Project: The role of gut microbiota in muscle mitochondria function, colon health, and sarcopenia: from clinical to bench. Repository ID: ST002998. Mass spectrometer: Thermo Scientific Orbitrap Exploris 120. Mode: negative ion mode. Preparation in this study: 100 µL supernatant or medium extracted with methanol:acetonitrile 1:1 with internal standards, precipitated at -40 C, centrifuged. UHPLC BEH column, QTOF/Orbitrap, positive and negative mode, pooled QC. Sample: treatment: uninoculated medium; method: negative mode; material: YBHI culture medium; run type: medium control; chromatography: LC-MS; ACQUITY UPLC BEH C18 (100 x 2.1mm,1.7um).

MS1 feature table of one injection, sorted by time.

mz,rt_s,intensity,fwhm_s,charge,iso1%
1134.5,258,2.2e5,3,-,-
637.3,258,2.1e5,5,-,-
458.2,258,2.0e5,9,-,-
513.2,258,1.9e5,5,-,-
392.1,258,1.6e5,3,-,-
302.1,259,8.7e5,3,-,-
1094.5,259,8.0e5,3,1,49
856.4,259,7.7e5,3,1,34
161.0,259,7.5e5,32,-,-
582.3,259,3.6e5,4,-,-
427.7,259,3.6e5,3,-,-
750.3,259,3.4e5,4,1,36
411.7,259,2.9e5,3,-,-
473.2,259,2.8e5,5,-,-
374.7,259,2.0e5,4,-,-
601.8,259,2.0e5,4,1,55
412.2,259,1.5e5,3,-,-
586.2,259,1.4e5,5,-,-
346.1,260,2.6e6,5,-,-
604.2,260,2.2e6,3,1,27
476.2,260,1.8e6,3,1,19
348.1,260,1.0e6,3,1,13
457.5,260,8.7e5,3,-,-
301.6,260,8.5e5,3,-,-
187.0,260,6.9e5,3,-,-
557.2,260,6.7e5,3,-,-
632.2,260,5.5e5,3,-,-
368.1,260,4.4e5,3,-,-
125.0,260,4.2e5,4,-,-
515.2,260,3.4e5,7,-,-
204.0,260,3.3e5,3,-,-
389.7,260,2.8e5,3,-,-
345.6,260,2.5e5,3,-,-
661.3,260,2.3e5,6,-,-
582.8,260,2.0e5,3,-,-
702.3,260,2.0e5,3,-,-
145.0,260,1.9e5,4,-,-
702.8,260,1.7e5,4,-,-
691.2,260,1.2e6,3,1,31
461.1,260,1.2e6,3,1,24
